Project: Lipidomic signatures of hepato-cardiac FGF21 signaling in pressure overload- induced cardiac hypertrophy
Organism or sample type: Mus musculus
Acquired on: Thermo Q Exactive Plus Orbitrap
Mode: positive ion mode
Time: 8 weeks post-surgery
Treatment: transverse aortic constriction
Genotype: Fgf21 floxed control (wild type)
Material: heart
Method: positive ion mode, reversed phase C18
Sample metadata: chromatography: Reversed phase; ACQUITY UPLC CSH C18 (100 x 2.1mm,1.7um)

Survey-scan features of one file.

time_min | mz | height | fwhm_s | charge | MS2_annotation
9.26 | 836.6176 | 4.3e7 | 14 | 1 |
9.26 | 859.6551 | 5.5e6 | 10 | 1 |
9.26 | 603.5358 | 3.1e6 | 12 | 1 | C39H71O4+
9.26 | 1488.1010 | 2.5e6 | 8 | 1 |
9.29 | 774.6031 | 1.4e7 | 15 | 1 |
9.29 | 184.0736 | 4.5e6 | 15 | - |
9.29 | 771.6396 | 4.4e6 | 13 | 1 | SM 39:2;O2, C44H87N2O6P [M+H]+
9.32 | 776.5600 | 2.5e8 | 13 | 1 |
9.32 | 812.6175 | 6.5e7 | 13 | 1 | PC 38:3, C46H86NO8P [M+H]+
9.32 | 752.5604 | 4.6e6 | 11 | 1 |
9.32 | 891.6602 | 3.4e6 | 13 | 1 |
9.32 | 794.6069 | 3.3e6 | 15 | 1 | PC O-38:5, C46H84NO7P [M+H]+
9.36 | 720.5918 | 6.6e6 | 17 | 1 | PC O-32:0, C40H82NO7P [M+H]+
9.36 | 770.5722 | 1.8e6 | 13 | 1 |
9.36 | 294.3155 | 1.5e6 | 10 | - |
9.36 | 635.5408 | 1.5e6 | 11 | - |
9.36 | 385.2739 | 1.2e6 | 10 | - |
9.36 | 392.2927 | 1.1e6 | 10 | - |
9.39 | 802.5762 | 3.6e6 | 11 | 1 | C47H81NO7P+
9.42 | 534.5256 | 2.8e6 | 11 | 1 | Cer 35:1;O2, C35H69NO3 [M+H-H2O]+
9.42 | 552.5362 | 2.0e6 | 11 | - |
9.42 | 798.5422 | 1.4e6 | 21 | 1 |
9.48 | 806.5712 | 2.7e7 | 11 | 1 |
9.54 | 824.6179 | 8.4e6 | 15 | 1 | C47H87NO8P+
9.54 | 746.6075 | 4.4e6 | 23 | 1 |
9.67 | 658.5416 | 1.5e6 | 9 | - |
9.70 | 850.6337 | 1.6e6 | 15 | 1 | C49H89NO8P+
9.73 | 186.1240 | 1.6e6 | 105 | - |
9.76 | 782.5709 | 1.2e6 | 15 | - |
9.79 | 778.5763 | 4.6e6 | 13 | 1 |
9.89 | 816.5528 | 1.3e6 | 13 | 1 |
9.89 | 909.6709 | 1.3e6 | 11 | 1 |
9.92 | 794.5710 | 3.3e7 | 13 | 1 |
9.92 | 235.1918 | 2.6e6 | 11 | - |
9.92 | 770.6068 | 1.5e6 | 19 | 1 |
9.95 | 770.5709 | 1.1e7 | 11 | 1 | C43H81NO8P+
9.95 | 702.5445 | 5.6e6 | 13 | 1 |
9.98 | 800.6178 | 8.3e6 | 19 | 1 | C45H87NO8P+
10.08 | 774.5421 | 1.3e6 | 11 | - |
10.11 | 752.5607 | 2.9e7 | 13 | 1 |
10.11 | 838.6337 | 8.4e6 | 15 | 1 |
10.11 | 264.2183 | 2.2e6 | 211 | - |
10.11 | 867.6606 | 1.5e6 | 10 | - |
10.17 | 862.6337 | 1.1e7 | 13 | 1 | PC 42:6, C50H88NO8P [M+H]+
10.17 | 782.5709 | 6.1e6 | 13 | 1 |
10.20 | 759.6392 | 6.7e7 | 15 | 1 | SM 38:1;O2, C43H87N2O6P [M+H]+
10.20 | 778.5759 | 1.8e7 | 11 | 1 |
10.20 | 785.6544 | 2.9e6 | 13 | 1 | SM 40:2;O2, C45H89N2O6P [M+H]+
10.26 | 781.6207 | 1.8e6 | 19 | 1 |
10.36 | 235.1919 | 2.5e6 | 47 | - |
10.39 | 762.6022 | 2.2e7 | 15 | 1 | PC 34:0, C42H84NO8P [M+H]+
10.58 | 728.5602 | 1.6e7 | 13 | 1 |
10.61 | 811.6696 | 1.9e7 | 13 | 1 | SM 42:3;O2, C47H91N2O6P [M+H]+
10.61 | 754.5760 | 1.3e6 | 13 | 1 |
10.64 | 184.0736 | 6.6e6 | 17 | - |
10.64 | 810.5997 | 2.8e6 | 32 | - |
10.64 | 758.5709 | 2.1e6 | 13 | 1 |
10.67 | 788.6171 | 2.3e8 | 17 | 1 | PC 36:1, C44H86NO8P [M+H]+
10.67 | 785.6554 | 2.1e7 | 13 | 1 | SM 40:2;O2, C45H89N2O6P [M+H]+
10.70 | 780.5925 | 1.3e6 | 13 | 1 |
10.74 | 790.5766 | 2.0e6 | 13 | 1 | C46H81NO7P+
10.74 | 811.6036 | 1.5e6 | 30 | - |
10.77 | 796.5863 | 4.7e6 | 13 | 1 |
10.86 | 820.5863 | 4.8e6 | 15 | 1 | PE 42:6, C47H82NO8P [M+H]+
10.95 | 838.6337 | 2.2e6 | 19 | 1 |
11.02 | 235.1919 | 2.6e6 | 22 | - |
11.05 | 610.5417 | 1.3e6 | 11 | - |
11.08 | 720.5550 | 1.4e6 | 13 | 1 |
11.11 | 814.6336 | 8.0e6 | 23 | 1 | PC 38:2, C46H88NO8P [M+H]+
11.17 | 778.5760 | 1.4e6 | 19 | 1 |
11.33 | 177.1238 | 1.6e6 | 181 | - |
11.36 | 761.6547 | 1.2e6 | 17 | 1 |
11.42 | 746.5708 | 8.9e6 | 15 | 1 |
11.64 | 235.1919 | 2.7e6 | 64 | - |
11.67 | 799.6701 | 1.6e6 | 17 | 1 | SM 41:2;O2, C46H91N2O6P [M+H]+
11.67 | 796.5866 | 1.5e6 | 13 | 1 |
11.76 | 773.6546 | 9.1e6 | 19 | 1 | SM 39:1;O2, C44H89N2O6P [M+H]+
12.04 | 174.1492 | 1.5e6 | 563 | - |
12.23 | 780.5917 | 1.7e6 | 15 | 1 |
12.23 | 830.6074 | 1.2e6 | 13 | 1 |
12.26 | 804.5917 | 1.5e7 | 13 | 1 | C47H83NO7P+
12.26 | 802.6336 | 2.1e6 | 26 | 1 | PC 37:1, C45H88NO8P [M+H]+
12.26 | 264.2183 | 2.1e6 | 13 | - |
12.26 | 826.5737 | 1.2e6 | 17 | 1 |
12.29 | 799.6703 | 4.2e6 | 19 | 1 | SM 41:2;O2, C46H91N2O6P [M+H]+
12.39 | 264.2183 | 2.2e6 | 23 | - |
12.67 | 235.1918 | 2.5e6 | 13 | 1 |
12.70 | 177.1238 | 1.6e6 | 61 | - |
12.85 | 264.2182 | 2.1e6 | 13 | - |
12.92 | 177.1237 | 1.7e6 | 32 | - |
13.04 | 730.5757 | 1.5e6 | 9 | - |
13.10 | 780.5917 | 6.9e6 | 7 | 1 |
13.10 | 835.6674 | 1.7e6 | 6 | - |
13.13 | 813.6851 | 1.2e8 | 7 | 1 | SM 42:2;O2, C47H93N2O6P [M+H]+
13.13 | 184.0736 | 1.1e7 | 9 | - |
13.13 | 806.6074 | 1.9e6 | 6 | - |
13.16 | 787.6700 | 2.0e8 | 7 | 1 |
13.16 | 681.6516 | 2.0e6 | 19 | 1 |
13.20 | 790.6339 | 3.6e6 | 8 | 1 | C44H89NO8P+
13.20 | 235.1918 | 2.8e6 | 19 | - |
13.20 | 816.7200 | 1.7e6 | 17 | 1 |
13.20 | 809.6523 | 1.7e6 | 9 | - |
13.23 | 701.6203 | 2.3e6 | 19 | 1 |
13.26 | 816.6493 | 1.0e7 | 11 | 1 | PC 38:1, C46H90NO8P [M+H]+
13.26 | 368.4253 | 5.6e6 | 33 | 1 | C25H54N+
13.35 | 264.2183 | 2.5e6 | 35 | - |
13.38 | 235.1919 | 3.1e6 | 13 | - |
13.41 | 177.1238 | 1.9e6 | 11 | - |
13.44 | 698.2563 | 2.0e6 | 9 | 1 |
13.44 | 842.6650 | 1.7e6 | 9 | - |
13.47 | 827.7016 | 1.8e6 | 7 | - |
13.50 | 801.6860 | 6.4e7 | 7 | 1 |
13.53 | 823.6679 | 1.9e6 | 7 | - |
13.57 | 800.7256 | 1.4e6 | 37 | - |
13.65 | 235.1919 | 3.5e6 | 18 | - |
13.72 | 162.1126 | 1.1e6 | 22 | - |
13.81 | 815.7015 | 6.5e7 | 7 | 1 | SM 42:1;O2, C47H95N2O6P [M+H]+
13.81 | 184.0737 | 2.8e6 | 6 | - |
13.81 | 837.6833 | 1.9e6 | 7 | - |
13.84 | 235.1918 | 3.4e6 | 7 | - |
13.87 | 264.2183 | 2.5e6 | 26 | - |
13.90 | 648.6300 | 4.3e6 | 7 | - | Cer 42:2;O2, C42H81NO3 [M+H]+
13.90 | 630.6194 | 3.1e6 | 9 | - | Cer 42:2;O2, C42H81NO3 [M+H-H2O]+
13.93 | 772.2750 | 4.4e6 | 7 | 1 |
13.93 | 778.5550 | 3.6e6 | 51 | 1 |
13.99 | 870.6964 | 1.3e6 | 7 | - |
14.08 | 264.2183 | 3.1e6 | 16 | - |
14.08 | 829.7176 | 1.8e6 | 7 | - |
14.32 | 846.2943 | 4.6e6 | 7 | 1 |
14.38 | 177.1238 | 2.2e6 | 54 | - |
14.44 | 162.1125 | 1.2e6 | 96 | - |
14.53 | 177.1236 | 2.3e6 | 9 | - |
14.59 | 795.6301 | 2.4e8 | 7 | 1 |
14.59 | 812.6560 | 2.4e8 | 7 | - |
14.59 | 854.7033 | 8.7e7 | 7 | - |
14.59 | 252.2183 | 4.7e6 | 490 | - |
14.59 | 235.1919 | 4.6e6 | 56 | 1 |
14.59 | 264.2183 | 3.8e6 | 38 | - |
14.59 | 236.1868 | 1.4e6 | 272 | - |
14.65 | 920.3129 | 3.1e6 | 9 | 1 |
14.65 | 177.1236 | 2.2e6 | 7 | - |
14.83 | 599.5049 | 5.6e7 | 7 | 1 |
14.83 | 1467.0082 | 1.1e7 | 6 | 1 |
14.83 | 1449.9815 | 1.0e7 | 6 | 1 |
14.92 | 994.3322 | 2.0e6 | 9 | 1 |
15.13 | 264.2183 | 3.2e6 | 22 | - |
15.20 | 235.1919 | 4.4e6 | 36 | - |
15.23 | 162.1125 | 1.3e6 | 38 | - |
15.28 | 946.7849 | 5.8e6 | 13 | - |
15.28 | 921.7755 | 5.0e6 | 9 | - |
15.31 | 970.7873 | 2.6e6 | 11 | 1 |
15.38 | 896.7718 | 6.1e7 | 5 | 1 | TG 54:6, C57H98O6 [M+NH4]+
15.38 | 994.8453 | 1.9e7 | 5 | 1 |
15.38 | 938.8190 | 1.7e7 | 5 | 1 |
15.38 | 870.7563 | 9.2e6 | 7 | 1 | TG 52:5, C55H96O6 [M+NH4]+
15.38 | 264.2183 | 3.8e6 | 14 | - |
15.38 | 912.8033 | 2.9e6 | 7 | - |
15.40 | 238.2026 | 1.2e6 | 541 | - |
15.40 | 202.1189 | 1.1e6 | 283 | - |
15.43 | 920.7718 | 2.1e7 | 5 | 1 |
15.43 | 946.7875 | 1.8e7 | 7 | 1 |
15.55 | 922.7872 | 1.4e7 | 7 | 1 | TG 56:7, C59H100O6 [M+NH4]+
15.55 | 948.8004 | 7.1e6 | 12 | 1 |
15.55 | 964.8346 | 4.6e6 | 16 | - |
15.55 | 1020.8597 | 3.9e6 | 20 | - |
15.61 | 177.1238 | 2.3e6 | 93 | - |
15.64 | 872.7715 | 1.2e8 | 7 | 1 |
15.64 | 898.7870 | 9.3e7 | 5 | 1 | TG 54:5, C57H100O6 [M+NH4]+
15.64 | 996.8604 | 2.7e7 | 5 | - |
15.64 | 940.8341 | 2.5e7 | 5 | - |
15.64 | 235.1918 | 5.2e6 | 18 | - |
15.64 | 186.1240 | 4.5e6 | 57 | - |
15.64 | 214.1552 | 4.0e6 | 248 | - |
15.64 | 200.1398 | 2.5e6 | 59 | - |
15.67 | 264.2183 | 4.5e6 | 23 | - |
15.67 | 1022.8748 | 1.8e6 | 16 | 1 |
15.67 | 816.7206 | 1.6e6 | 16 | - |
15.67 | 800.7256 | 1.2e6 | 59 | - |
15.70 | 922.7874 | 1.0e7 | 5 | - |
15.70 | 924.8030 | 4.8e6 | 11 | 1 |
15.70 | 948.8034 | 3.8e6 | 7 | 1 |
15.70 | 836.5957 | 1.4e6 | 346 | - |
15.70 | 162.1121 | 1.2e6 | 25 | - |
15.91 | 874.7874 | 1.0e8 | 7 | - |
15.91 | 221.1763 | 4.8e6 | 202 | - | C12H21N4+
15.91 | 235.1919 | 4.8e6 | 30 | - |
15.91 | 440.3587 | 1.6e6 | 357 | - |
15.94 | 926.8185 | 4.7e6 | 11 | - | TG 56:5, C59H104O6 [M+NH4]+
15.94 | 660.4904 | 2.7e6 | 359 | - |
16.06 | 162.1126 | 1.5e6 | 20 | - |
16.18 | 264.2183 | 3.4e6 | 18 | - |
16.33 | 264.2182 | 2.9e6 | 7 | - |
16.33 | 162.1127 | 1.6e6 | 39 | - |
16.44 | 264.2182 | 3.0e6 | 9 | - |
16.54 | 235.1919 | 4.2e6 | 21 | - |
16.62 | 177.1238 | 2.7e6 | 32 | - |
16.83 | 162.1126 | 1.6e6 | 23 | - |
17.13 | 221.1763 | 4.2e6 | 54 | - |
17.13 | 264.2183 | 3.4e6 | 25 | - |
17.16 | 484.3851 | 2.2e6 | 359 | - |
17.16 | 162.1126 | 1.5e6 | 14 | - |
17.46 | 162.1125 | 1.3e6 | 12 | - |
17.57 | 221.1762 | 3.8e6 | 18 | - |
17.60 | 236.1867 | 1.2e6 | 28 | - |
17.66 | 215.1838 | 1.6e6 | 442 | - |
17.81 | 543.3838 | 1.8e6 | 169 | - |
17.84 | 184.1527 | 4.0e6 | 362 | - |
17.87 | 168.1022 | 1.2e6 | 350 | - |
17.90 | 198.1855 | 1.4e6 | 372 | - |
17.99 | 235.1919 | 4.9e6 | 103 | - |
18.19 | 293.2166 | 1.7e6 | 296 | - |
18.22 | 264.2184 | 3.2e6 | 36 | - |
18.28 | 296.2333 | 1.5e6 | 330 | - |
18.31 | 880.6220 | 1.1e6 | 319 | - |
18.34 | 221.1763 | 4.5e6 | 46 | - |
18.37 | 239.1948 | 2.1e6 | 354 | - |
18.40 | 235.1444 | 2.9e6 | 358 | - |
18.49 | 277.2275 | 1.7e6 | 364 | - |
18.52 | 225.1793 | 3.5e6 | 352 | - |
18.58 | 319.2607 | 1.3e6 | 267 | - |
18.58 | 266.1388 | 1.2e6 | 344 | - |
18.61 | 221.1763 | 4.6e6 | 27 | 1 |
18.61 | 177.1467 | 2.9e6 | 353 | - |
18.61 | 297.1810 | 1.7e6 | 346 | - |
18.61 | 162.1125 | 1.5e6 | 12 | - |
18.67 | 257.1861 | 3.4e6 | 351 | - |
18.67 | 704.5168 | 2.6e6 | 361 | - |
18.67 | 180.1022 | 1.2e6 | 359 | - |
18.70 | 163.1312 | 1.4e6 | 326 | - |
18.70 | 251.1392 | 1.1e6 | 331 | - |
18.73 | 160.0759 | 1.3e6 | 359 | - |
18.76 | 259.2099 | 1.5e6 | 378 | - |
18.76 | 261.1235 | 1.3e6 | 359 | - |
18.76 | 271.2018 | 1.2e6 | 352 | - |
18.82 | 528.4118 | 2.4e6 | 357 | - |
18.82 | 283.1653 | 1.3e6 | 357 | - |
18.85 | 162.1280 | 1.1e7 | 351 | - | C11H16N+
18.85 | 258.2065 | 8.8e6 | 361 | - |
18.85 | 234.1855 | 4.9e6 | 350 | - |
18.85 | 272.2221 | 2.8e6 | 365 | - |
18.85 | 748.5431 | 2.4e6 | 295 | - |
18.85 | 557.3994 | 2.0e6 | 237 | - |
18.85 | 156.1026 | 1.6e6 | 349 | - |
18.85 | 159.1045 | 1.5e6 | 253 | - |
18.88 | 292.2496 | 4.1e7 | 274 | 1 |
18.88 | 224.1759 | 2.6e7 | 356 | - |
18.88 | 176.1437 | 2.2e7 | 351 | - | C12H18N+
18.88 | 306.2653 | 1.4e7 | 301 | 1 |
18.88 | 292.2134 | 9.8e6 | 354 | - |
18.88 | 184.1698 | 7.3e6 | 505 | - |
18.88 | 174.1128 | 5.0e6 | 359 | - |
18.88 | 220.1699 | 4.1e6 | 348 | - | C14H22NO+
18.88 | 347.2920 | 3.8e6 | 260 | - |
18.88 | 252.1232 | 3.5e6 | 361 | - |
18.88 | 616.4641 | 3.0e6 | 359 | 1 | C30H66NO11+
18.88 | 572.4378 | 2.8e6 | 359 | - | C28H62NO10+
18.88 | 296.2221 | 2.8e6 | 322 | - |
18.88 | 236.1652 | 2.0e6 | 361 | - |
18.88 | 792.5696 | 1.7e6 | 359 | 1 |
18.88 | 311.1966 | 1.6e6 | 348 | - |
18.88 | 294.2291 | 1.5e6 | 331 | - |
18.88 | 242.2115 | 1.4e6 | 357 | - |
18.88 | 237.1237 | 1.1e6 | 192 | - |
18.88 | 154.0865 | 1.1e6 | 350 | - |
18.91 | 284.2333 | 9.7e6 | 309 | 1 |
18.91 | 244.1909 | 6.4e6 | 361 | 1 |
18.91 | 263.2119 | 5.6e6 | 331 | - |
18.91 | 206.1542 | 4.4e6 | 351 | - |
18.91 | 306.2290 | 4.1e6 | 314 | - |
18.91 | 332.2810 | 3.7e6 | 231 | - |
18.91 | 333.2763 | 2.5e6 | 273 | - |
18.91 | 195.1132 | 2.2e6 | 357 | - |
18.91 | 187.1525 | 1.6e6 | 303 | - |
18.91 | 216.1598 | 1.5e6 | 355 | - |
18.91 | 267.2067 | 1.5e6 | 364 | - |
18.91 | 281.1861 | 1.4e6 | 348 | - |
18.91 | 269.2224 | 1.4e6 | 358 | - |
18.94 | 203.1546 | 9.2e7 | 357 | 1 | C13H19N2+
18.94 | 237.1600 | 2.4e7 | 359 | 1 | C13H21N2O2+
18.94 | 256.2020 | 2.4e7 | 323 | 1 | C13H26N3O2+
18.94 | 270.2177 | 1.3e7 | 351 | 1 | C14H28N3O2+
18.94 | 261.1963 | 9.6e6 | 273 | - |
18.94 | 258.1815 | 3.0e6 | 105 | - |
18.94 | 253.1548 | 2.9e6 | 320 | - |
18.94 | 298.2490 | 2.6e6 | 260 | - |
18.94 | 191.1399 | 2.6e6 | 14 | - |
18.94 | 267.1704 | 2.2e6 | 307 | - |
18.94 | 297.2173 | 2.2e6 | 351 | - |
18.94 | 295.2017 | 1.9e6 | 303 | - |
18.94 | 241.1548 | 1.7e6 | 356 | - |
18.94 | 251.2118 | 1.3e6 | 336 | - |
18.94 | 271.1653 | 1.3e6 | 309 | - |
18.94 | 309.2173 | 1.2e6 | 308 | - |
18.94 | 279.1705 | 1.2e6 | 324 | - |
18.96 | 236.1760 | 9.1e7 | 247 | 1 | C13H22N3O+
18.96 | 217.1702 | 2.6e7 | 298 | 1 | C14H21N2+
18.96 | 332.3313 | 2.4e7 | 14 | 1 |
18.96 | 277.2025 | 2.1e7 | 108 | 1 |
18.96 | 179.1182 | 1.5e7 | 338 | 1 |
18.96 | 241.1912 | 1.3e7 | 355 | 1 | C13H25N2O2+
18.96 | 174.1281 | 1.1e7 | 358 | 1 |
18.96 | 199.1808 | 1.1e7 | 316 | 1 |
18.96 | 360.3627 | 9.4e6 | 16 | - | C25H46N+
18.96 | 219.1495 | 9.4e6 | 355 | - | C13H19N2O+
18.96 | 223.1807 | 8.5e6 | 362 | 1 |
18.96 | 207.1494 | 8.4e6 | 360 | 1 |
18.96 | 233.1651 | 7.3e6 | 262 | - |
18.96 | 237.1962 | 7.2e6 | 298 | - |
18.96 | 230.1501 | 6.2e6 | 10 | - |
18.96 | 293.2224 | 5.5e6 | 51 | - |
18.96 | 231.1858 | 5.4e6 | 101 | - |
18.96 | 283.2493 | 5.4e6 | 351 | - |
18.96 | 308.2333 | 5.1e6 | 129 | - |
18.96 | 306.2178 | 4.1e6 | 176 | - |
18.96 | 244.1658 | 3.9e6 | 21 | - |
18.96 | 282.1813 | 3.9e6 | 17 | - |
18.96 | 215.1393 | 3.9e6 | 274 | - |
18.96 | 249.1964 | 3.6e6 | 358 | - |
18.96 | 284.2444 | 3.4e6 | 10 | - |
18.96 | 201.1601 | 3.4e6 | 362 | - |
18.96 | 260.1759 | 3.2e6 | 15 | - |
18.96 | 296.1970 | 3.1e6 | 44 | - |
18.96 | 201.1389 | 2.9e6 | 9 | - |
18.96 | 192.1233 | 2.9e6 | 15 | - |
18.96 | 218.1543 | 2.8e6 | 9 | - |
18.96 | 178.1077 | 2.8e6 | 15 | - |
18.96 | 188.1437 | 2.7e6 | 14 | - |
18.96 | 304.3000 | 2.5e6 | 10 | - |
18.96 | 268.1656 | 2.2e6 | 19 | - |
18.96 | 239.1391 | 2.0e6 | 278 | - |
18.96 | 275.2120 | 1.9e6 | 211 | - |
18.96 | 331.2494 | 1.8e6 | 19 | - |
18.96 | 309.2286 | 1.7e6 | 30 | - |
18.96 | 190.1594 | 1.6e6 | 278 | - |
18.96 | 320.2334 | 1.6e6 | 163 | - |
18.96 | 225.1236 | 1.5e6 | 202 | - |
18.96 | 335.2443 | 1.4e6 | 115 | - |
18.96 | 280.1657 | 1.4e6 | 119 | - |
18.96 | 291.2069 | 1.3e6 | 282 | - |
18.96 | 290.1865 | 1.3e6 | 138 | - |
18.99 | 222.1604 | 1.5e8 | 10 | 1 | C12H20N3O+
18.99 | 177.1389 | 9.2e7 | 15 | 1 | C11H17N2+
18.99 | 163.1232 | 8.4e7 | 7 | 1 |
18.99 | 228.1709 | 4.3e7 | 15 | 1 |
18.99 | 211.1807 | 3.9e7 | 142 | 1 |
18.99 | 197.1652 | 3.3e7 | 17 | 1 |
18.99 | 176.1186 | 2.8e7 | 7 | 1 |
18.99 | 165.1389 | 2.3e7 | 15 | 1 |
18.99 | 195.1495 | 1.9e7 | 312 | 1 | C11H19N2O+
18.99 | 242.1864 | 1.8e7 | 19 | 1 |
18.99 | 278.2341 | 1.6e7 | 60 | 1 |
18.99 | 210.1967 | 1.4e7 | 240 | 1 | C12H24N3+
18.99 | 238.1552 | 1.4e7 | 19 | 1 |
18.99 | 151.1233 | 1.3e7 | 17 | 1 | C9H15N2+
18.99 | 193.1339 | 1.2e7 | 254 | 1 |
18.99 | 284.3312 | 1.2e7 | 7 | - |
18.99 | 161.1076 | 1.2e7 | 122 | 1 |
18.99 | 275.2232 | 1.2e7 | 17 | 1 |
18.99 | 160.1123 | 1.1e7 | 278 | 1 |
18.99 | 255.2180 | 1.1e7 | 12 | 1 |
18.99 | 211.1444 | 1.1e7 | 184 | 1 | C11H19N2O2+
18.99 | 254.2227 | 9.3e6 | 12 | - |
18.99 | 180.1498 | 9.3e6 | 21 | - | C10H18N3+
18.99 | 167.1182 | 9.3e6 | 319 | - | C9H15N2O+
18.99 | 287.2119 | 7.9e6 | 8 | - |
18.99 | 221.1764 | 7.6e6 | 19 | - | C12H21N4+
18.99 | 290.2228 | 7.5e6 | 14 | 1 |
18.99 | 227.1868 | 7.1e6 | 14 | - |
18.99 | 259.1807 | 6.9e6 | 10 | - |
18.99 | 175.1234 | 6.4e6 | 17 | - |
18.99 | 190.1343 | 6.3e6 | 17 | - |
18.99 | 252.1708 | 6.1e6 | 24 | - |
18.99 | 273.2075 | 6.0e6 | 51 | - |
18.99 | 290.2340 | 5.8e6 | 281 | - |
18.99 | 280.2496 | 5.5e6 | 26 | - |
18.99 | 202.1189 | 5.4e6 | 12 | - |
18.99 | 307.2605 | 5.4e6 | 12 | - |
18.99 | 220.1448 | 5.3e6 | 168 | - |
18.99 | 280.2020 | 5.3e6 | 15 | - |
18.99 | 233.1763 | 5.1e6 | 14 | - |
18.99 | 281.2336 | 5.0e6 | 14 | - |
18.99 | 190.1231 | 5.0e6 | 56 | - |
18.99 | 291.2180 | 4.9e6 | 200 | - |
18.99 | 206.1291 | 4.7e6 | 10 | - |
18.99 | 266.1864 | 4.5e6 | 31 | - |
18.99 | 229.1550 | 4.5e6 | 49 | - |
18.99 | 150.1280 | 4.5e6 | 62 | - | C10H16N+
18.99 | 207.1859 | 4.5e6 | 17 | - |
18.99 | 288.2435 | 4.3e6 | 10 | - |
18.99 | 253.2387 | 4.2e6 | 14 | - |
18.99 | 164.1186 | 4.2e6 | 15 | - |
18.99 | 274.2279 | 4.2e6 | 12 | - |
18.99 | 267.1816 | 4.1e6 | 22 | - |
18.99 | 243.1705 | 4.1e6 | 258 | - |
18.99 | 247.1807 | 4.0e6 | 253 | - |
18.99 | 284.2122 | 4.0e6 | 8 | - |
18.99 | 176.1074 | 4.0e6 | 12 | - |
18.99 | 304.2497 | 3.8e6 | 282 | - |
18.99 | 261.1600 | 3.5e6 | 15 | - |
18.99 | 261.2075 | 3.4e6 | 17 | - |
